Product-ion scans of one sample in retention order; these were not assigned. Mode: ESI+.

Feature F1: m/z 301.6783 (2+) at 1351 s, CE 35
mz:
105.9322,129.0858,156.0661,157.0493,184.9657,187.1141,197.1769,240.1848,242.1023,249.2487,265.7645,274.9051,283.7316,292.6200,293.2997,325.2760,343.1819,361.2706,362.2756,384.2417,410.3544,412.3394,418.3727,419.3913,479.2222,489.3969,490.3504,497.3262
Abund:
3,13,5,3,17,3,5,3,27,3,5,3,64,47,4,3,4,100,4,3,3,6,50,3,4,62,3,43

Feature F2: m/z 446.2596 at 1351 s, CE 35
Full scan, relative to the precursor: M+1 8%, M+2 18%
mz:
147.0500,199.0616,212.7980,216.0703,217.0194,219.2431,226.1439,227.2416,228.1213,234.1662,242.2032,244.1075,245.0722,262.2347,281.1704,299.1268,300.1982,312.2569,315.0047,333.2246,340.2346,357.1893,410.2004,411.3634,427.3401,428.2309,429.2276,436.8453
Abund:
6,8,2,5,8,3,4,3,11,100,3,4,4,2,3,25,11,3,3,3,3,5,6,7,44,95,17,11

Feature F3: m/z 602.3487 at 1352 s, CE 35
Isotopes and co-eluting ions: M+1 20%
mz:
228.2270,232.1277,242.1295,254.1238,268.2053,272.1912,290.1957,295.3337,303.2866,313.2522,325.0998,343.2116,361.2808,399.3316,412.2803,418.2677,479.3093,489.4009,497.3411,499.3175,527.3637,531.4281,566.2866,567.3781,583.3997,584.3883,585.3593,592.4888
Abund:
9,5,19,6,5,6,50,6,40,43,6,7,100,7,5,33,5,7,10,6,17,7,13,11,25,54,18,4

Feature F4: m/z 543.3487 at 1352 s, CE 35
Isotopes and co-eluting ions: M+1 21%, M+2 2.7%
mz:
185.0350,209.1377,213.1585,226.1469,244.1690,295.1900,300.2339,313.2469,331.2012,397.2392,444.2633,507.3443,508.3422,513.4946,525.3762
Abund:
3,2,4,16,58,5,3,12,100,4,5,3,4,7,83

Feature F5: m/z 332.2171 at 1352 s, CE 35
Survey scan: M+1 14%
mz:
130.1152,147.0305,148.0343,185.0834,199.0755,213.0139,227.1851,314.1569,323.0912,323.7870
Abund:
2,2,6,15,4,100,13,78,19,4

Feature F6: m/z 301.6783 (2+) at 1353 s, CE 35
mz:
105.9757,129.0298,156.1107,157.0116,184.4332,185.0768,197.1992,212.0115,242.1195,249.2068,266.1164,269.8260,283.7231,290.1992,292.6443,293.3693,325.2314,343.2720,361.2111,402.4560,412.2901,418.3247,419.2691,471.2924,479.3031,489.2758,497.3743,515.5258
Abund:
5,12,6,4,3,9,5,4,25,4,3,3,94,5,51,4,4,5,100,3,11,49,3,3,4,75,49,3

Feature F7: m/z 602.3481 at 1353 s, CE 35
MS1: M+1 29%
mz:
228.1168,242.1893,272.2399,290.2458,295.2659,296.2951,303.2916,313.1744,325.2823,343.2617,361.1989,394.3783,399.2631,404.1081,412.3593,418.3138,479.4580,489.3000,497.3819,513.4254,527.2881,531.3431,566.5362,567.4661,583.4036,584.3415,585.4197,593.5196
Abund:
13,23,5,73,6,6,51,45,9,10,100,7,6,8,15,38,5,10,13,6,13,14,16,14,32,61,27,8

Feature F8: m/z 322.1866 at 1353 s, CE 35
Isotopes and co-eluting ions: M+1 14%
mz:
140.0797,157.0442,158.0695,159.0696,175.0948,176.0794,190.0698,191.1681,246.1795,261.1246,262.2455,263.1707,264.2051,287.1675,288.1808,289.2632,304.3710,305.2393,306.2085,314.1104
Abund:
4,14,11,3,22,9,12,9,2,3,5,19,14,10,11,4,20,96,100,4

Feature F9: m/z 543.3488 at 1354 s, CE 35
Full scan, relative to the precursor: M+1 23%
mz:
184.8608,209.1528,226.1680,244.1255,278.2430,295.2859,300.2430,301.1736,313.3314,331.2186,397.3575,426.4103,444.4145,507.4122,508.4152,513.4111,525.3958,526.4796
Abund:
2,4,20,63,2,6,3,3,12,100,6,3,3,6,4,8,89,2

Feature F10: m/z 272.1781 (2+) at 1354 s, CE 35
mz:
185.1534,212.9981,263.1927,331.2291,444.3937
Abund:
18,46,16,100,11

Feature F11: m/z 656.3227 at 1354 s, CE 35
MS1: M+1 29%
mz:
226.0566,323.3215,355.2794,356.2997,394.3171,422.3084,423.2932,442.2885,443.3212,452.3283,460.2853,461.3636,523.4185,524.4083,533.3596,551.3880,552.3485,557.3731,558.3593,621.3261,638.4274,639.3967,640.3591
Abund:
6,2,8,3,3,17,7,6,6,4,74,28,4,3,2,74,44,100,55,3,23,18,4

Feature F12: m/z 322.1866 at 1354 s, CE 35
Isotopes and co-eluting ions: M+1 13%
mz:
140.0075,157.1021,158.0146,159.0694,175.0616,176.0749,190.0614,191.1492,262.2397,263.1914,264.2034,287.1686,288.1927,289.2374,304.2464,305.2461,306.1828,314.1613
Abund:
4,10,9,2,20,6,15,5,8,18,9,8,10,3,21,100,70,3

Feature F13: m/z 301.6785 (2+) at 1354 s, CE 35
mz:
105.9601,129.0668,156.0539,157.0356,184.9660,197.2349,240.1132,242.1504,249.1354,265.9430,283.7262,285.0189,290.1591,292.6541,293.3688,325.2556,343.2832,361.2150,362.3250,412.4123,418.3321,419.4012,471.4616,479.4117,480.5574,489.3534,490.3628,497.3388
Abund:
5,12,7,5,13,4,3,28,3,3,100,3,4,64,5,4,5,96,4,9,54,3,4,6,3,62,3,51

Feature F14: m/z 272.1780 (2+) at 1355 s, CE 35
mz:
185.1449,213.0197,263.2055,331.2140,444.4198
Abund:
20,43,13,100,10

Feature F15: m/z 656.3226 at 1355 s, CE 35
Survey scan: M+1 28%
mz:
226.0486,323.3149,355.1858,356.3796,394.3217,422.2961,423.3831,442.2344,443.3631,452.3175,460.2789,461.2978,523.3971,524.3947,533.4269,534.3469,539.3859,551.3760,552.3389,557.3577,558.3965,620.3090,638.3553,639.3785,640.3828
Abund:
7,3,7,2,3,15,5,6,5,4,71,18,3,2,2,2,2,72,27,100,37,2,23,13,2

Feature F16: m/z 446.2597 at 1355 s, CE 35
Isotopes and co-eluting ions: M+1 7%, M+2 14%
mz:
147.0501,199.0507,200.9509,213.1514,216.0403,217.1615,219.0833,228.0171,234.1793,244.2202,245.2427,262.2927,299.0587,300.2581,313.2679,315.2188,329.1415,347.2589,357.1803,399.1940,408.3491,410.3396,411.3624,427.3385,428.3076,429.3016,436.7908,437.7285
Abund:
2,5,2,4,5,10,4,7,100,4,2,3,11,10,3,4,3,5,4,6,5,6,7,35,68,14,10,2

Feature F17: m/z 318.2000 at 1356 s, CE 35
mz:
130.0683,148.0261,171.0266,187.1158,199.0721,205.0794,229.0735,247.1249,254.1894,272.1623,273.1704,282.0778,283.0684,300.1213,308.8387
Abund:
2,11,5,4,25,100,45,7,5,4,9,8,2,52,7

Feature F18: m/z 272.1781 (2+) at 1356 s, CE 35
mz:
185.0303,213.0966,263.1995,331.2031,444.3169
Abund:
20,46,15,100,12

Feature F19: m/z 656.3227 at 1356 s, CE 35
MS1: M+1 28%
mz:
226.0258,323.2702,355.2186,394.2809,422.3053,423.3533,442.2802,443.3306,452.2859,460.3079,461.3513,523.3391,524.3672,533.2629,534.3350,539.3546,551.3659,552.3688,557.3658,558.3532,620.3414,638.3793,639.3908,640.3755
Abund:
6,3,9,3,16,4,6,5,4,74,18,4,2,2,2,3,77,28,100,37,3,28,16,3

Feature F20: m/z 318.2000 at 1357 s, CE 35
mz:
130.0901,147.9802,171.0742,198.9434,205.0047,229.0830,247.1863,254.1125,272.1981,273.2524,282.0727,283.1560,299.3390,300.1869
Abund:
2,14,6,27,100,42,6,4,2,7,5,4,5,49

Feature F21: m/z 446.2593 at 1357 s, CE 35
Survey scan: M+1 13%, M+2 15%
mz:
147.0500,199.0792,213.0139,216.0891,217.1079,219.0622,226.1482,228.1390,234.0816,242.1229,244.2347,245.2328,297.2242,299.0568,300.2207,313.0538,315.1729,329.2429,341.1996,346.0536,357.2665,399.1655,402.2224,410.2982,411.2091,427.3099,428.3002,429.2711
Abund:
4,6,3,8,10,4,2,6,100,3,2,3,2,12,9,2,5,2,3,3,5,2,3,6,4,30,75,14

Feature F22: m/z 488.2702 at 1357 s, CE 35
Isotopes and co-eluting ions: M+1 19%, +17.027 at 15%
mz:
146.9933,227.0759,229.0436,244.1036,257.1570,258.0757,259.2542,260.1377,261.2539,262.1685,275.1912,296.2389,318.1853,324.1183,330.8867,341.0932,342.0939,355.1992,356.2887,375.3358,444.4516,452.2696,453.7281,469.5719,470.2739,471.2891,479.0007,479.8893
Abund:
29,5,16,5,7,7,7,100,5,11,11,6,61,13,9,15,49,4,4,5,9,8,6,18,76,15,11,9

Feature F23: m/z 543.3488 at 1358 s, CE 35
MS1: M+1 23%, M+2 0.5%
mz:
209.2173,213.0917,226.1429,227.1464,244.1492,245.1822,295.2101,296.2825,313.2988,331.2308,332.2853,341.2722,397.3593,398.3810,426.0862,444.3747,507.3785,508.3732,509.3721,513.3856,514.4228,525.4485,526.4272
Abund:
2,3,18,3,67,8,6,4,9,100,17,2,5,2,2,5,5,5,2,7,3,86,23

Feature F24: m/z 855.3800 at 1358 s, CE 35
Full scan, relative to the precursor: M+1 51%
mz:
244.2967,337.2079,354.2725,355.3095,373.2286,387.1186,448.5249,464.6935,483.1719,484.4044,501.4543,580.4229,581.4438,594.2413,595.2809,595.9790,597.4407,598.4754,612.2726,613.3220,613.9837,691.4872,694.2492,709.4321,776.6516,837.4542,838.5143,839.5209
Abund:
5,4,54,14,4,3,4,7,3,5,5,5,8,89,59,5,100,70,75,48,3,3,5,4,6,36,30,9

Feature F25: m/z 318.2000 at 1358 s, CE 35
mz:
130.0620,147.9867,158.9936,170.9830,185.0357,187.0461,199.0435,205.0132,211.0955,229.0266,243.0967,247.1404,254.1709,272.2291,273.2208,282.0276,283.0361,300.1262,300.9861,309.1137
Abund:
3,18,2,8,4,3,39,100,2,55,3,5,6,4,6,7,3,68,4,7

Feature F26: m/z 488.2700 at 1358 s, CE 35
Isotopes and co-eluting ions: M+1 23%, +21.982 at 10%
mz:
146.9088,213.0737,229.1146,242.1784,246.2077,257.2003,257.9647,260.1866,262.2871,273.3182,275.1789,318.1670,324.0699,330.8108,341.2765,342.2382,357.2955,373.2750,374.2686,375.3583,444.4195,452.4209,453.3218,469.3876,470.2816,471.3269,478.9975,479.8701
Abund:
25,5,14,6,9,14,12,100,15,6,23,37,12,9,46,35,7,5,6,7,6,11,10,25,70,14,18,6

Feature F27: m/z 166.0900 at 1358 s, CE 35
mz:
119.9423,148.9729
Abund:
100,10

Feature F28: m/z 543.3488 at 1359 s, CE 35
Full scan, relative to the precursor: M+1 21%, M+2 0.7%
mz:
185.0577,213.1142,226.0735,227.1969,244.1729,245.2394,295.1815,296.3405,301.3482,313.2139,331.2314,332.3101,341.3552,397.2866,426.2863,444.3950,507.2793,508.3790,509.4319,513.4388,514.3313,525.4368,526.3892,534.5541
Abund:
2,2,19,5,60,8,5,2,3,11,100,17,3,5,2,4,3,5,3,6,4,82,25,3

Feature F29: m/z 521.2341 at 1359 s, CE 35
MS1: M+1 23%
mz:
227.1403,244.1252,502.3198,503.5073,504.3673,512.1273
Abund:
3,100,4,3,5,2

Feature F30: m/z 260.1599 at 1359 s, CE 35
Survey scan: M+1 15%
mz:
129.0888,147.0894,242.1530,243.1167,250.7433
Abund:
2,4,100,83,3

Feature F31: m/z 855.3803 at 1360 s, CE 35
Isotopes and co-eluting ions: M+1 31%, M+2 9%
mz:
244.0837,354.2021,355.2542,372.3124,465.1721,466.3727,483.1946,576.2741,577.3638,580.3818,594.2891,595.2797,597.3602,598.3622,612.2805,613.2790,691.4427,709.5739,820.5040,837.3242,838.3509
Abund:
2,44,7,3,2,4,5,2,3,4,69,24,100,37,80,28,3,2,2,30,15

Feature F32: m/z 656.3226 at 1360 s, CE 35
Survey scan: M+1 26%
mz:
226.1898,227.0669,244.2190,355.2722,356.2401,389.2445,422.4154,423.3471,424.4028,443.2776,444.3741,460.2756,461.2582,462.3830,524.4055,525.3771,534.9450,551.4833,552.3751,553.4401,557.3482,558.3229,559.3348,584.7501,622.4557,639.3793,640.4802,641.5037
Abund:
7,4,4,7,7,4,5,16,5,5,8,29,53,26,8,4,9,15,69,40,17,100,78,5,7,31,37,6

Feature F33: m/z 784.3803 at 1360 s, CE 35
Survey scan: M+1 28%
mz:
323.2487,355.2826,422.2521,442.2141,452.3358,523.3824,533.2798,539.3529,551.4272,570.2375,571.3586,588.4050,620.4265,638.3380,667.5118,685.4671,748.4638,749.5223,766.3637,767.4130
Abund:
2,6,8,6,12,9,4,3,55,8,8,79,29,36,3,100,6,4,26,18

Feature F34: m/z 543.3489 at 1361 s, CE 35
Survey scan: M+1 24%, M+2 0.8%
mz:
184.9452,209.1678,226.1587,227.1901,244.1879,245.2346,295.2283,296.2780,313.2606,331.2229,332.2947,397.2490,444.4008,507.2072,508.4568,509.2921,513.4770,514.4529,525.4276,526.3978
Abund:
4,3,17,4,65,7,4,3,11,100,14,5,5,4,5,3,8,3,75,26

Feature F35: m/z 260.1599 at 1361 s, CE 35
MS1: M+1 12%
mz:
129.0443,147.0361,242.1662,243.0443,250.8650
Abund:
3,6,100,81,3

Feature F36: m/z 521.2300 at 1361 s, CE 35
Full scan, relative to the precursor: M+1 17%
mz:
227.1770,244.0824,375.1177,502.2540,503.2053,504.2469,512.1240
Abund:
3,100,2,4,6,6,2

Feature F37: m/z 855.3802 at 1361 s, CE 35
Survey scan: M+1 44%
mz:
244.2358,354.2128,355.2887,372.1660,466.2438,483.3512,577.3052,580.3189,594.3191,595.2902,597.3608,598.4688,612.3187,613.4193,691.2955,820.3100,837.2983,838.3500
Abund:
2,37,5,4,4,3,2,4,62,16,100,21,74,17,2,3,29,12

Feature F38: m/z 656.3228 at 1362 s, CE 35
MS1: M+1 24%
mz:
226.1414,323.3071,355.2211,394.3017,422.3407,442.2659,443.3712,452.4131,460.2203,523.4755,551.3529,557.4139,620.4004,638.3153,639.3288
Abund:
5,2,6,3,14,4,3,5,58,5,68,100,3,22,3

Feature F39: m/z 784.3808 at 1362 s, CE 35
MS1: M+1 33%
mz:
323.2360,355.2025,422.3179,442.2701,452.3367,521.2565,523.3429,533.3950,551.3342,570.2952,571.3593,588.3759,610.5380,620.3740,638.4375,667.4725,685.3940,748.3055,749.4710,766.3884,767.4312
Abund:
4,8,9,4,14,2,7,6,42,8,4,64,3,26,33,5,100,3,4,35,15

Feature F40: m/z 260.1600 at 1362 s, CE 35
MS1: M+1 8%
mz:
129.0305,147.0701,242.1346,243.1609
Abund:
3,7,100,90

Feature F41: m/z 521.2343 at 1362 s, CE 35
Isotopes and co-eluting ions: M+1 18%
mz:
227.1402,244.1995,375.1099,451.7711,484.2189,502.2966,503.3362,504.4039,511.3333,512.2296
Abund:
4,100,3,4,3,7,9,5,3,5

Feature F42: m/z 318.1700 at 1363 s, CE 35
mz:
146.9962,148.0113,159.0942,171.0966,185.0138,187.0333,199.0149,205.1118,229.1531,243.0184,254.2272,272.0945,273.1397,282.2795,283.0580,286.0812,300.1294,306.9307,308.8873
Abund:
3,10,2,7,4,5,64,82,48,4,5,3,4,2,2,2,100,2,28

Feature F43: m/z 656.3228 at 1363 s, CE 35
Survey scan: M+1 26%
mz:
226.1286,355.2617,394.3315,422.3339,442.2132,443.3411,452.2797,460.2766,523.3695,551.3621,557.3428,620.4151,638.3561,639.4626
Abund:
6,8,2,12,5,3,4,55,5,66,100,2,23,5

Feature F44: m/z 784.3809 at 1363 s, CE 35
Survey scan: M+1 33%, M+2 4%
mz:
323.3040,355.2236,422.2717,424.2477,442.2856,452.3348,523.3718,533.4223,551.3334,570.1866,571.4139,588.3517,592.3972,610.4576,620.3229,638.3644,668.4352,685.4588,739.5141,748.4435,749.4401,766.4041,767.3878
Abund:
3,5,10,2,5,12,8,5,54,6,5,86,2,4,30,40,3,100,2,3,4,34,19

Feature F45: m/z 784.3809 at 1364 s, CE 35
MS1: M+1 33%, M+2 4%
mz:
323.2371,355.3213,422.3389,423.2775,442.3045,452.3614,453.3022,523.4758,533.2797,534.3680,551.3768,552.3452,570.3704,571.3443,588.3889,589.4122,620.3898,621.4183,638.3764,639.4850,667.3630,685.4182,686.4427,748.4003,749.4854,766.4389,767.4508,768.5429
Abund:
4,6,10,3,7,12,5,7,6,3,52,19,8,10,91,25,28,11,46,14,4,100,43,4,6,34,34,10

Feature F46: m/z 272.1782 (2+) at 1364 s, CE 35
mz:
185.0651,213.0341,214.0935,263.2998,331.2281,332.3188,444.3478
Abund:
19,46,5,18,100,16,12

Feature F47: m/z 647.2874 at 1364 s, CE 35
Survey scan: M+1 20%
mz:
190.1389,301.1261,316.1293,319.2306,329.1437,427.2356,437.2455,444.2551,462.2544,498.2753,499.3642,514.2643,540.0633,542.2940,585.3769,611.3043,612.3383,628.4217,629.4333,630.4295
Abund:
7,12,2,66,6,4,2,7,100,2,4,2,6,3,3,5,8,11,23,5

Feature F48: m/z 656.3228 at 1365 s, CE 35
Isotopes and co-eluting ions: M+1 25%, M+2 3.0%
mz:
226.0359,323.3295,355.2547,394.3103,422.3775,442.2338,443.2532,452.2976,460.2496,523.3036,539.4047,551.3481,557.3200,620.3641,638.3452,639.4407
Abund:
6,2,7,3,11,4,4,3,56,4,2,68,100,3,24,5

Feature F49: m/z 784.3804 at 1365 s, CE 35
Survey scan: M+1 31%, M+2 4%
mz:
323.2415,355.3079,422.2435,442.3141,452.3158,453.3807,523.5289,533.3333,551.3793,552.3335,570.3577,571.3719,588.3459,589.4221,610.4652,620.3899,621.4323,638.3996,639.4329,668.4426,685.4156,686.4424,748.5308,749.5076,750.4512,766.3816,767.4567,768.4684
Abund:
4,6,11,4,15,5,8,5,59,23,7,7,95,34,3,26,10,44,19,4,100,55,3,5,4,37,35,10

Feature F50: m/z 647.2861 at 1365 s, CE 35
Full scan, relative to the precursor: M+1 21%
mz:
190.1194,301.2745,319.2004,329.1674,437.2028,444.2589,462.3535,540.0742,611.4340,612.3350,628.4286,629.4257,630.4269
Abund:
10,10,74,6,4,5,100,5,4,4,9,22,4

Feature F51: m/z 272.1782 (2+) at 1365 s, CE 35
mz:
185.0440,186.0788,213.0315,214.1876,263.2946,331.2649,332.2692,444.3732
Abund:
19,3,51,4,17,100,15,11

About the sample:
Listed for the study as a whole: food metagenome, blank sample
Instrument: LTQ-FT (Thermo Fisher Scientific)
Run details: organism: food metagenome; food: Natto
Study: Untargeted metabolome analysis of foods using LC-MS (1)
